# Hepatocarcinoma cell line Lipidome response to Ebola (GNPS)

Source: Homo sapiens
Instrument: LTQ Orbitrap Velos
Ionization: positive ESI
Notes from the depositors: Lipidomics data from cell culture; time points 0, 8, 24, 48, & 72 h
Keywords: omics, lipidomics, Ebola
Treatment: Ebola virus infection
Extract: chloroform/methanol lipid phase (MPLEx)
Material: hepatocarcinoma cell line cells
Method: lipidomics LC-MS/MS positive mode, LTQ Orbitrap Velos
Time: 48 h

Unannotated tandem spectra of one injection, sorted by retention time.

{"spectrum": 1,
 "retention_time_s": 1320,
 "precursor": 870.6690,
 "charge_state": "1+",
 "peakList": [[144.9047,15],[315.0082,16],[431.9281,14],[442.2924,17],[455.0305,16],[468.8729,16],[506.3560,42],[509.7648,17],[528.3452,100],[608.4367,19],[615.5388,15],[685.6115,25],[702.3188,16],[745.3359,17]]}

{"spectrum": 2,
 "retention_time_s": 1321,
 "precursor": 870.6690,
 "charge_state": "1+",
 "peakList": [[506.3385,3],[528.4104,6],[586.2710,2],[685.6332,52],[687.5078,4],[810.9528,4],[811.6235,9],[812.6863,100],[826.7538,2],[834.6015,6],[835.6274,4],[852.6776,4]]}

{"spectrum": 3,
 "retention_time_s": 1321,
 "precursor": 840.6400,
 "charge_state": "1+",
 "peakList": [[184.0342,100],[185.0542,20],[186.0152,4]]}

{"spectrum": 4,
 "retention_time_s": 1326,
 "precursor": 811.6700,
 "peakList": [[184.0569,100],[627.7648,6],[628.7379,2],[751.7263,34],[752.6877,22]]}

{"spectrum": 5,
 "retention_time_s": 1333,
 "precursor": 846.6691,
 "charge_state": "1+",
 "peakList": [[184.1351,6],[504.5361,5],[562.7188,3],[575.5916,2],[661.8070,16],[665.9985,2],[704.8030,3],[705.7214,38],[786.9062,8],[787.8096,15],[788.7745,100],[803.7370,2],[810.8135,3],[816.2885,3],[829.0564,2]]}

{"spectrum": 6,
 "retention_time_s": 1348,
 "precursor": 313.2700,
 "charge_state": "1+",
 "peakList": [[57.0583,2],[67.0837,5],[81.1109,28],[83.0808,26],[88.9980,2],[95.1082,40],[97.1236,17],[99.1367,4],[103.0509,3],[109.1006,35],[111.0854,9],[123.1143,23],[125.1553,9],[137.1229,16],[139.1762,4],[151.1362,8],[165.1544,7],[179.1443,2],[219.2397,2],[220.2108,3],[221.2468,16],[238.2788,5],[239.2207,78],[257.2639,100],[295.2082,3]]}

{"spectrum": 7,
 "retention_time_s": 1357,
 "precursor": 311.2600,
 "peakList": [[81.1111,10],[83.1180,7],[93.1065,3],[95.0808,11],[109.1479,7],[111.1041,17],[121.0462,21],[123.1160,15],[125.1065,8],[129.1514,3],[135.1085,22],[137.1127,13],[149.1181,12],[163.2079,8],[165.1837,3],[171.1987,3],[177.1766,3],[185.1435,4],[219.2286,73],[221.2254,2],[237.2475,100],[239.2660,2],[255.3098,6],[275.2328,6],[293.1898,12]]}

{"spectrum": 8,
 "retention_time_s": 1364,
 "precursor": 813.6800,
 "peakList": [[184.0608,100],[185.0593,14],[753.7181,6],[794.7783,15],[795.8157,7]]}

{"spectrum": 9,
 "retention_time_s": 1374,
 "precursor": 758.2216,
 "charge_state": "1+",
 "peakList": [[147.0661,13],[149.0452,75],[167.0558,12],[184.0737,11],[207.0329,8],[221.0849,52],[223.0645,4],[225.0435,37],[239.0954,20],[266.9998,6],[281.0516,100],[285.0103,18],[295.1031,3],[299.0624,92],[324.9868,3],[326.9667,13],[341.0185,73],[344.9772,24],[355.0709,50],[359.0292,69],[400.9854,6],[415.0376,63],[429.0892,15],[460.9530,3],[475.0035,8],[503.1092,3]]}

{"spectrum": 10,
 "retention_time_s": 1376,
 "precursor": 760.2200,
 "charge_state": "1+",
 "peakList": [[147.0660,16],[149.0451,100],[151.0417,16],[167.0554,16],[184.0736,83],[207.0333,8],[221.0847,58],[222.0852,13],[223.0813,12],[225.0433,42],[226.0427,10],[227.0396,8],[239.0952,23],[281.0514,99],[282.0519,37],[283.0487,42],[285.0096,15],[299.0621,82],[300.0625,33],[301.0593,37],[341.0180,52],[342.0184,26],[343.0159,37],[344.9762,16],[346.9751,10],[355.0706,37],[356.0712,21],[357.0683,29],[359.0291,52],[360.0289,26],[361.0262,36],[415.0370,37],[416.0374,28],[417.0358,44],[429.0886,12],[431.0879,14]]}

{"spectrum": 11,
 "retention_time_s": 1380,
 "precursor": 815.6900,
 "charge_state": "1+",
 "peakList": [[184.0073,100],[185.0117,27],[186.0094,8],[796.6379,5],[797.7578,13]]}

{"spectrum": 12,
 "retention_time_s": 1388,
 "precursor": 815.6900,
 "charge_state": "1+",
 "peakList": [[184.0815,100],[185.0656,25],[186.0443,8],[755.7504,2],[796.7455,7],[797.7790,22]]}

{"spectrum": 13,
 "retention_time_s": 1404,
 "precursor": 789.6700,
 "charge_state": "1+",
 "peakList": [[184.0647,100],[185.0242,17],[186.0419,2],[770.7227,18],[771.8100,6]]}

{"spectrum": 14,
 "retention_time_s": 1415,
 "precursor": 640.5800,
 "peakList": [[107.9296,3],[185.9971,3],[197.0956,3],[255.2328,14],[262.2538,5],[264.2693,9],[283.2639,100],[299.0742,2],[299.0840,2],[311.2939,13],[340.2904,5],[455.6582,3],[494.6780,3],[605.5316,4],[622.6092,8]]}

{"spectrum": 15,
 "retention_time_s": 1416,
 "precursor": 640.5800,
 "peakList": [[255.3199,4],[283.2918,37],[311.3893,8],[315.3919,5],[339.3502,34],[340.3151,75],[341.3217,49],[366.4402,5],[367.4124,5],[368.4205,3],[585.3968,3],[604.7491,6],[605.6216,100],[622.6542,26],[623.6323,86]]}

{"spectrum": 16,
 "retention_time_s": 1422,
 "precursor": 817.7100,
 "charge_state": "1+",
 "peakList": [[184.0890,100],[185.0616,27],[186.0682,8],[799.7673,11]]}

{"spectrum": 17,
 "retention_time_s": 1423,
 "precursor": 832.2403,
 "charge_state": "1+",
 "peakList": [[125.0000,3],[147.0659,5],[149.0451,32],[167.0555,5],[184.0737,85],[185.0772,6],[207.0325,4],[221.0847,45],[225.0434,18],[239.0954,17],[266.9992,8],[281.0515,42],[285.0102,23],[295.1031,2],[299.0623,35],[326.9670,5],[341.0182,19],[344.9770,9],[355.0706,100],[359.0293,22],[400.9850,13],[415.0375,24],[418.9954,4],[429.0888,5],[489.0559,2],[632.6334,3]]}

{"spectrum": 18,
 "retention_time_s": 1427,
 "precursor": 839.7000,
 "peakList": [[125.0000,3],[146.9820,5],[184.0736,100],[654.6168,3],[655.6199,15],[656.6241,24],[779.6134,18],[780.6157,40],[839.6912,11]]}

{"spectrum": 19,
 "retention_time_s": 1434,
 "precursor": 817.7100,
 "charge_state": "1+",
 "peakList": [[184.0594,100],[185.0810,26],[186.0579,8],[757.7451,3],[761.7256,7],[798.7634,4],[799.7682,14],[817.7200,15]]}

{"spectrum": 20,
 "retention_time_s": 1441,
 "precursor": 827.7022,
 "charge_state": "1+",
 "peakList": [[184.0874,100],[686.7695,5],[766.7918,2],[767.7303,13],[768.7194,7],[797.5225,2],[798.2041,3],[798.8287,3],[809.7646,23]]}

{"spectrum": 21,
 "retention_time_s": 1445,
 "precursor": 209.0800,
 "peakList": [[139.1656,5],[149.0309,100],[163.1387,3],[166.9780,51],[189.8437,4],[191.0232,86]]}

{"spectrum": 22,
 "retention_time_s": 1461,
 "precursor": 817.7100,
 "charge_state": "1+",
 "peakList": [[184.0579,100],[185.0349,24],[186.0299,6],[798.8118,7],[799.7811,22]]}

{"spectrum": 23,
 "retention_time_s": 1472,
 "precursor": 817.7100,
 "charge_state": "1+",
 "peakList": [[184.0608,100],[185.0402,25],[186.0849,8],[798.9955,3],[799.8595,25]]}

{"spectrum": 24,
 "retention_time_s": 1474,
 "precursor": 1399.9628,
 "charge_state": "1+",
 "peakList": [[547.4970,16],[548.5399,32],[549.5610,20],[550.5768,6],[551.4274,7],[574.7590,3],[575.5881,13],[576.6370,23],[577.5732,27],[578.5052,15],[579.5846,4],[796.6569,3],[804.7661,3],[805.6302,5],[806.4823,2],[807.5790,4],[819.4269,2],[821.6315,32],[822.5619,69],[823.5625,84],[824.5594,51],[825.5369,10],[831.5883,3],[832.5793,4],[833.6530,4],[834.6392,5],[835.7052,3],[847.5977,3],[849.7396,16],[850.6169,55],[851.5844,100],[852.5754,60],[853.5884,11],[877.6621,2],[1143.8203,2],[1382.0148,3]]}

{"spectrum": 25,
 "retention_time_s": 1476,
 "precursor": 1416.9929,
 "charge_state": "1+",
 "peakList": [[465.4291,22],[547.6691,16],[565.5419,15],[569.4010,57],[570.2247,44],[575.6112,40],[596.4570,13],[597.2589,27],[821.8330,23],[822.7396,31],[823.5754,33],[824.5455,33],[841.6063,16],[843.6006,15],[847.7339,83],[850.6659,25],[851.5991,53],[852.6241,21],[869.0449,22],[869.7028,15],[871.7556,24],[1046.7455,16],[1059.2102,12],[1118.1858,14],[1119.4369,21],[1134.9352,17],[1160.0580,15],[1163.1313,44],[1230.1279,17],[1275.7714,14],[1285.8060,14],[1345.2169,23],[1381.4580,24],[1396.2437,100],[1398.2527,26],[1399.1486,61]]}

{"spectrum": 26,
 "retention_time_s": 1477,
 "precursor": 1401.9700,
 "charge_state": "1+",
 "peakList": [[549.6741,25],[565.1631,27],[566.2449,60],[573.5077,24],[574.6235,26],[575.7482,44],[576.6646,100],[581.8969,34],[603.4044,34],[675.5846,23],[752.4415,21],[809.6843,25],[823.6866,45],[825.6047,17],[826.5840,27],[827.5333,24],[836.7733,18],[837.7845,78],[848.4137,31],[849.6718,18],[851.7368,53],[853.8101,68],[854.7012,27],[855.7501,31],[867.8412,22],[964.7344,19],[967.7633,23],[1148.0100,21],[1153.8525,19],[1230.5643,18],[1301.8951,24],[1339.0298,19],[1341.8931,40],[1343.5662,26],[1358.0543,37],[1391.1953,18]]}

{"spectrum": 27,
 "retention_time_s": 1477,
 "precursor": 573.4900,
 "peakList": [[121.0806,12],[123.1032,8],[131.0822,5],[133.0854,9],[135.1215,26],[137.1075,15],[145.1393,5],[147.1141,11],[149.0916,21],[151.1375,8],[153.1142,6],[161.1422,11],[175.1579,18],[177.1516,12],[189.1390,9],[191.1534,7],[203.1453,7],[219.2074,21],[221.1498,5],[235.2114,9],[237.1963,100],[245.2258,28],[249.1682,7],[263.2516,73],[283.2531,6],[293.2294,19],[301.2554,8],[311.2642,49],[319.2646,83],[335.3004,6],[337.2802,13],[339.3015,6],[481.4470,8],[499.4856,27],[517.4980,12],[555.4823,7]]}

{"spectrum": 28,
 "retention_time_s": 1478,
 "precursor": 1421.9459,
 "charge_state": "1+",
 "peakList": [[95.0857,9],[121.1019,4],[176.9919,5],[193.9951,3],[238.7713,3],[256.9590,8],[273.0903,3],[274.9697,100],[278.3277,3],[490.5493,3],[544.4766,3],[547.4747,15],[573.4882,33],[575.5034,29],[577.7849,3],[601.5225,10],[614.5786,3],[657.3698,4],[891.0308,3],[1219.2635,3],[1313.9095,4],[1394.4136,4]]}

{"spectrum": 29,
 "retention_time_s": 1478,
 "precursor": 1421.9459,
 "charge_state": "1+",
 "peakList": [[547.5675,13],[573.5747,33],[575.5813,32],[601.5979,16],[821.5514,39],[829.5172,6],[831.5803,6],[847.6044,100],[849.5746,99],[857.6334,2],[875.5731,45]]}

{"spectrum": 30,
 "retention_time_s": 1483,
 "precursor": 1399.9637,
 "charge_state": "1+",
 "peakList": [[535.4706,12],[547.5922,21],[548.9167,20],[549.6426,18],[553.2743,15],[565.3755,100],[573.8837,18],[575.5879,61],[576.5914,41],[577.5642,63],[593.3209,48],[601.3848,13],[807.5317,72],[819.4484,39],[821.5961,36],[822.5896,64],[823.5679,82],[824.6682,51],[825.7019,36],[826.6359,12],[832.8552,24],[833.4938,13],[835.4414,32],[839.7517,19],[847.4425,62],[849.6080,30],[850.6534,66],[851.5789,62],[852.5801,58],[853.5541,41],[865.6444,23],[877.6215,12],[879.6440,12],[1157.7814,12],[1381.2712,14],[1381.9907,14]]}

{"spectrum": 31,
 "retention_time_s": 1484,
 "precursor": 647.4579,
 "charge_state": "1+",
 "peakList": [[147.1174,1],[189.1645,1],[291.1155,1],[347.1783,5],[348.1815,1],[385.2307,2],[403.2414,1],[441.2934,14],[442.2964,3],[591.3981,4],[592.4019,1],[647.4605,100]]}

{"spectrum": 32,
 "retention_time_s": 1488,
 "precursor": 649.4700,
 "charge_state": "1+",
 "peakList": [[347.3384,6],[348.2857,6],[385.3338,9],[386.3433,11],[442.3864,100],[443.2831,12],[480.3478,2],[536.3896,3],[591.5106,6],[592.4913,52],[593.4667,8]]}

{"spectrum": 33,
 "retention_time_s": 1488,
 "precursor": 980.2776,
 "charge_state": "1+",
 "peakList": [[147.0661,15],[149.0450,88],[150.0435,10],[167.0556,13],[207.0326,15],[221.0846,100],[222.0853,23],[225.0432,63],[226.0423,15],[239.0953,36],[266.9976,10],[281.0510,82],[282.0514,28],[285.0102,41],[286.0106,10],[295.1024,7],[299.0620,86],[300.0629,28],[324.9868,8],[326.9688,6],[341.0183,73],[342.0177,32],[344.9762,19],[345.9769,12],[355.0707,87],[356.0701,44],[359.0283,61],[360.0297,32],[400.9821,8],[401.9870,9],[415.0369,33],[416.0375,18],[429.0896,12],[430.0879,15],[445.4362,6],[836.9098,6]]}

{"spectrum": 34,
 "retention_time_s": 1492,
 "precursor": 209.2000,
 "peakList": [[139.1471,3],[149.0117,100],[167.0176,59],[189.7932,3],[191.0219,80]]}

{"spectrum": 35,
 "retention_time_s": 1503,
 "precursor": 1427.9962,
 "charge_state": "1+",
 "peakList": [[549.5353,5],[565.2769,5],[575.6922,18],[576.6823,33],[577.5779,28],[578.6046,15],[580.7196,6],[601.6083,6],[602.6619,8],[603.6257,7],[604.7078,4],[605.7347,4],[822.6992,5],[824.0104,10],[824.6709,9],[825.6783,6],[833.5674,6],[834.6257,6],[835.6532,5],[837.7023,4],[847.6411,8],[848.6469,6],[849.5497,19],[850.6530,37],[851.6469,100],[852.6672,89],[853.6671,44],[854.7122,10],[877.8732,6],[878.7177,7],[879.7423,12],[880.6731,8],[881.6129,5],[1158.8408,4],[1385.2332,6],[1410.7454,7]]}

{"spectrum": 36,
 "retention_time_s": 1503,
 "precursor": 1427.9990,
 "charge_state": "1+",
 "peakList": [[548.5757,3],[549.6425,3],[565.2947,2],[575.5452,16],[576.6730,27],[577.6257,27],[578.5674,17],[579.6217,2],[593.2939,2],[601.6621,2],[603.6152,3],[605.5885,3],[822.3457,9],[823.6069,9],[824.6365,8],[825.6542,4],[831.6440,2],[832.6870,4],[833.5834,5],[834.6512,4],[835.6484,4],[847.9222,3],[849.5906,33],[850.6357,87],[851.6179,100],[852.6727,67],[853.7156,17],[876.7180,2],[877.7592,5],[878.6345,13],[879.6567,13],[880.6931,8],[1409.2452,4],[1410.1979,5]]}

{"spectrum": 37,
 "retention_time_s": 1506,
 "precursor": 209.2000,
 "peakList": [[139.1772,4],[149.0200,98],[153.0044,4],[166.9902,58],[191.0056,100]]}

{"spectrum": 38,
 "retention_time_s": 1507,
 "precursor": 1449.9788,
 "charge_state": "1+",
 "peakList": [[573.6102,8],[575.5871,32],[601.6094,34],[603.6555,8],[831.7207,4],[847.6329,23],[849.6061,92],[857.6292,5],[873.6890,3],[875.6206,100],[876.5321,2],[877.6401,23]]}

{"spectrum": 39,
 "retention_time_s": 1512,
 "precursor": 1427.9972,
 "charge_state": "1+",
 "peakList": [[549.6374,7],[553.2089,11],[565.2928,15],[567.2548,7],[575.6696,25],[576.6635,31],[577.6664,29],[578.6348,12],[593.2167,13],[601.7767,5],[605.6118,6],[821.5548,8],[822.6663,9],[823.6300,17],[824.6252,7],[825.7448,11],[833.6536,15],[834.7875,10],[835.6747,27],[847.5935,39],[848.7729,7],[849.6117,40],[850.6315,82],[851.6617,100],[852.5963,57],[853.6827,38],[861.6124,12],[863.7788,5],[865.6469,8],[875.6674,9],[878.8491,9],[879.6500,16],[880.5604,12],[1173.8657,5],[1409.6637,17],[1410.5682,11]]}

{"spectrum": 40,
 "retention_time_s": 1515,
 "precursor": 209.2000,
 "peakList": [[149.0540,100],[167.0233,54],[190.9947,88]]}
